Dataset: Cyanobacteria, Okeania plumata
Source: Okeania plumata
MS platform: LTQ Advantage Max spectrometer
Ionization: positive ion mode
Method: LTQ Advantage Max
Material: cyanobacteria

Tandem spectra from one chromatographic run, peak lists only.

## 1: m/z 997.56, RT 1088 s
|m/z (Th)|INTENSITY|
|-----|-----|
|655.622|16|
|753.642|21|
|778.539|17|
|841.411|20|
|842.691|20|
|843.521|44|
|853.609|18|
|863.760|33|
|864.787|40|
|865.587|27|
|868.516|13|
|869.722|22|
|881.666|12|
|894.730|12|
|909.624|39|
|910.565|84|
|926.633|25|
|936.791|12|
|952.498|30|
|968.586|92|
|978.577|100|
|979.719|16|

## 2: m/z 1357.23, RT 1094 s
|m/z (Th)|INTENSITY|
|-----|-----|
|951.620|13|
|952.592|18|
|969.370|67|
|970.439|100|

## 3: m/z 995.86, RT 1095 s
|m/z (Th)|INTENSITY|
|-----|-----|
|656.554|15|
|751.540|15|
|840.616|32|
|841.628|44|
|851.606|15|
|861.618|15|
|862.596|28|
|863.560|40|
|866.642|19|
|867.570|31|
|893.620|33|
|894.742|19|
|907.676|30|
|908.625|86|
|909.601|22|
|924.563|28|
|950.632|16|
|966.110|26|
|966.726|100|
|967.672|23|
|976.542|84|
|977.630|21|

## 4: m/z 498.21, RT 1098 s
|m/z (Th)|INTENSITY|
|-----|-----|
|306.706|4|
|317.865|5|
|339.228|4|
|348.321|11|
|374.923|5|
|383.465|100|
|384.469|13|
|420.999|5|
|425.903|6|
|431.703|20|
|432.320|5|
|441.405|5|
|483.762|6|
|488.392|30|
|489.116|14|

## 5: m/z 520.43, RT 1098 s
|m/z (Th)|INTENSITY|
|-----|-----|
|308.178|15|
|324.130|5|
|380.195|100|
|381.207|12|
|448.339|37|
|449.347|7|
|502.320|28|
|503.275|6|

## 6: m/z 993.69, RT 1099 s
|m/z (Th)|INTENSITY|
|-----|-----|
|652.515|14|
|655.554|25|
|750.585|22|
|783.566|16|
|819.473|16|
|838.582|16|
|839.618|48|
|849.575|15|
|860.588|23|
|861.587|44|
|862.548|15|
|865.575|33|
|891.581|25|
|892.732|16|
|893.662|22|
|906.448|100|
|907.543|31|
|922.682|18|
|964.667|92|
|965.694|26|
|974.592|69|
|975.592|23|

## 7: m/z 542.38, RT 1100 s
|m/z (Th)|INTENSITY|
|-----|-----|
|181.967|5|
|302.149|37|
|386.075|14|
|470.210|100|
|523.542|7|
|524.302|29|

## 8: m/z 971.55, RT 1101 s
|m/z (Th)|INTENSITY|
|-----|-----|
|592.205|10|
|593.231|14|
|650.464|5|
|667.342|5|
|668.331|10|
|754.301|5|
|829.544|4|
|843.390|11|
|857.297|5|
|926.538|10|
|952.596|100|
|953.647|5|

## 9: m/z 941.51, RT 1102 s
|m/z (Th)|INTENSITY|
|-----|-----|
|281.256|55|
|298.006|5|
|370.248|6|
|401.399|4|
|497.322|88|
|536.376|6|
|540.357|10|
|554.274|14|
|649.632|77|
|667.304|100|
|800.448|5|
|827.419|7|
|828.546|5|
|923.611|61|

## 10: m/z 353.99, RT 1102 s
|m/z (Th)|INTENSITY|
|-----|-----|
|102.989|31|
|175.161|24|
|195.052|7|
|207.094|6|
|222.984|11|
|251.310|9|
|293.976|24|
|323.700|100|
|330.319|28|
|335.192|11|
|335.951|49|
|336.653|70|

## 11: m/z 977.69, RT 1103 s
|m/z (Th)|INTENSITY|
|-----|-----|
|560.396|14|
|596.576|27|
|606.485|15|
|663.481|96|
|664.503|26|
|679.512|21|
|721.501|13|
|731.517|15|
|749.541|100|
|750.564|48|
|824.580|17|
|846.529|19|
|850.488|14|
|863.587|13|
|864.635|25|
|879.566|14|
|891.559|55|
|892.570|27|
|949.548|68|
|950.544|33|
|959.554|64|
|960.576|38|

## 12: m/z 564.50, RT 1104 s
|m/z (Th)|INTENSITY|
|-----|-----|
|324.204|20|
|336.271|4|
|380.244|9|
|396.242|8|
|408.198|100|
|409.192|11|
|418.192|48|
|491.534|10|
|492.396|25|
|493.323|5|

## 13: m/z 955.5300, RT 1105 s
|m/z (Th)|INTENSITY|
|-----|-----|
|505.255|5|
|564.512|4|
|658.458|5|
|689.379|5|
|785.415|7|
|824.755|7|
|828.321|16|
|842.366|12|
|937.514|100|

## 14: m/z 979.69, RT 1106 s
|m/z (Th)|INTENSITY|
|-----|-----|
|596.573|16|
|597.537|24|
|607.563|21|
|663.508|35|
|664.543|100|
|665.578|26|
|680.493|17|
|732.533|18|
|749.557|38|
|750.567|94|
|751.609|39|
|825.621|22|
|847.588|20|
|851.464|33|
|865.614|18|
|892.526|51|
|893.584|25|
|908.522|20|
|950.534|73|
|951.569|42|
|960.594|88|
|961.668|36|

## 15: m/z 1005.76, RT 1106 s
|m/z (Th)|INTENSITY|
|-----|-----|
|668.427|25|
|851.645|17|
|852.614|55|
|853.669|33|
|862.553|21|
|863.724|18|
|873.604|26|
|874.600|55|
|878.706|21|
|890.544|19|
|891.685|26|
|904.600|18|
|919.589|100|
|920.556|57|
|935.602|36|
|936.553|19|
|961.643|19|
|976.828|30|
|977.667|99|
|978.785|51|
|987.709|54|
|988.613|36|

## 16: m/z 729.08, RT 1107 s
|m/z (Th)|INTENSITY|
|-----|-----|
|376.416|100|
|383.301|4|
|405.334|7|
|425.298|7|
|543.143|9|
|553.216|6|
|575.350|9|
|624.458|8|
|631.320|5|
|637.547|5|
|669.605|11|
|679.496|4|
|688.447|5|
|691.836|5|
|692.891|7|
|696.159|4|
|697.575|4|
|698.317|8|
|700.620|6|
|710.895|8|
|712.628|12|

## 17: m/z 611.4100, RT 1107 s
|m/z (Th)|INTENSITY|
|-----|-----|
|537.351|24|
|538.396|27|
|539.414|8|
|551.419|6|
|565.389|22|
|567.381|100|
|568.472|23|

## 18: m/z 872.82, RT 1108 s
|m/z (Th)|INTENSITY|
|-----|-----|
|470.224|19|
|512.459|18|
|529.402|32|
|537.155|19|
|547.090|84|
|558.421|30|
|564.292|26|
|578.150|51|
|598.914|29|
|600.229|16|
|617.523|19|
|633.722|15|
|656.186|29|
|687.267|37|
|696.037|46|
|740.703|18|
|749.811|29|
|758.571|46|
|783.394|49|
|801.304|100|
|806.540|16|
|854.341|39|

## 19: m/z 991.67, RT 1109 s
|m/z (Th)|INTENSITY|
|-----|-----|
|651.457|16|
|654.572|21|
|711.543|20|
|749.677|22|
|775.560|18|
|782.488|17|
|838.610|45|
|839.707|26|
|859.580|24|
|860.539|47|
|861.559|19|
|864.437|40|
|890.588|28|
|892.627|28|
|905.548|88|
|906.580|44|
|921.680|30|
|947.602|21|
|963.611|100|
|964.711|41|
|973.560|61|
|974.637|25|

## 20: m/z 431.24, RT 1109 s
|m/z (Th)|INTENSITY|
|-----|-----|
|226.901|9|
|273.168|4|
|295.106|5|
|326.072|7|
|328.399|6|
|390.126|7|
|401.413|5|
|413.325|100|
|417.321|14|
|419.347|9|

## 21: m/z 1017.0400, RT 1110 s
|m/z (Th)|INTENSITY|
|-----|-----|
|509.383|11|
|535.636|16|
|537.440|12|
|559.673|35|
|586.372|100|
|592.204|15|
|662.960|45|
|703.954|31|
|788.199|15|
|795.352|29|
|799.449|15|
|813.193|16|
|830.820|9|
|846.960|8|
|859.333|10|
|873.442|25|
|902.473|9|
|927.384|48|
|945.079|18|
|978.126|13|
|980.824|17|
|999.147|32|

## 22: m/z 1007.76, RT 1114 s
|m/z (Th)|INTENSITY|
|-----|-----|
|669.585|15|
|852.668|14|
|853.684|47|
|854.594|14|
|863.711|16|
|865.579|17|
|874.571|20|
|875.588|42|
|879.560|13|
|890.638|12|
|891.625|13|
|892.685|17|
|905.557|20|
|907.663|14|
|920.615|76|
|921.623|25|
|936.559|28|
|962.675|16|
|978.587|100|
|979.651|30|
|988.586|70|
|989.645|24|

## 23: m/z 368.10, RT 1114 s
|m/z (Th)|INTENSITY|
|-----|-----|
|160.111|33|
|175.019|27|
|214.171|59|
|226.154|8|
|241.175|32|
|264.723|88|
|295.035|45|
|307.127|62|
|308.058|39|
|349.112|100|
|352.243|52|

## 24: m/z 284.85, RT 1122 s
|m/z (Th)|INTENSITY|
|-----|-----|
|87.964|100|
|102.041|21|
|173.017|6|
|223.115|5|
|225.250|8|
|227.080|6|
|240.153|6|
|249.253|9|
|266.815|10|

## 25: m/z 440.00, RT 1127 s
|m/z (Th)|INTENSITY|
|-----|-----|
|203.993|8|
|219.082|4|
|273.321|5|
|366.412|11|
|370.171|21|
|411.385|4|
|412.142|8|
|421.212|100|
|422.070|27|
|424.452|6|
|425.245|10|

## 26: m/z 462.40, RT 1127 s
|m/z (Th)|INTENSITY|
|-----|-----|
|194.028|10|
|294.116|62|
|344.278|25|
|348.310|7|
|362.250|30|
|444.274|100|
|445.513|6|

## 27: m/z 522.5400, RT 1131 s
|m/z (Th)|INTENSITY|
|-----|-----|
|282.102|20|
|354.178|100|
|355.183|12|
|450.319|32|
|451.380|9|
|504.360|22|

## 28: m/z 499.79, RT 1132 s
|m/z (Th)|INTENSITY|
|-----|-----|
|160.205|8|
|212.057|32|
|285.116|12|
|294.760|23|
|361.255|11|
|362.837|100|
|363.724|24|
|374.067|14|
|401.275|12|
|427.215|5|
|430.750|57|
|434.464|7|
|452.997|16|
|455.915|18|
|457.305|20|
|463.230|22|
|472.707|85|
|481.357|21|
|482.278|33|
|483.008|46|
|484.867|7|
|485.475|8|

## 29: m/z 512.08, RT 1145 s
|m/z (Th)|INTENSITY|
|-----|-----|
|244.138|83|
|253.184|49|
|288.716|23|
|318.255|30|
|377.183|50|
|403.402|50|
|411.427|58|
|441.729|100|
|443.187|41|
|446.113|45|
|452.189|35|
|456.879|22|
|467.309|26|
|469.380|78|
|483.362|53|
|485.400|94|
|488.286|25|
|493.881|93|
|494.554|69|
|496.114|56|
|497.543|33|
|503.692|90|

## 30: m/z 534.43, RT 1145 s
|m/z (Th)|INTENSITY|
|-----|-----|
|308.166|18|
|380.205|100|
|381.312|7|
|462.322|46|
|516.359|28|
|517.351|5|
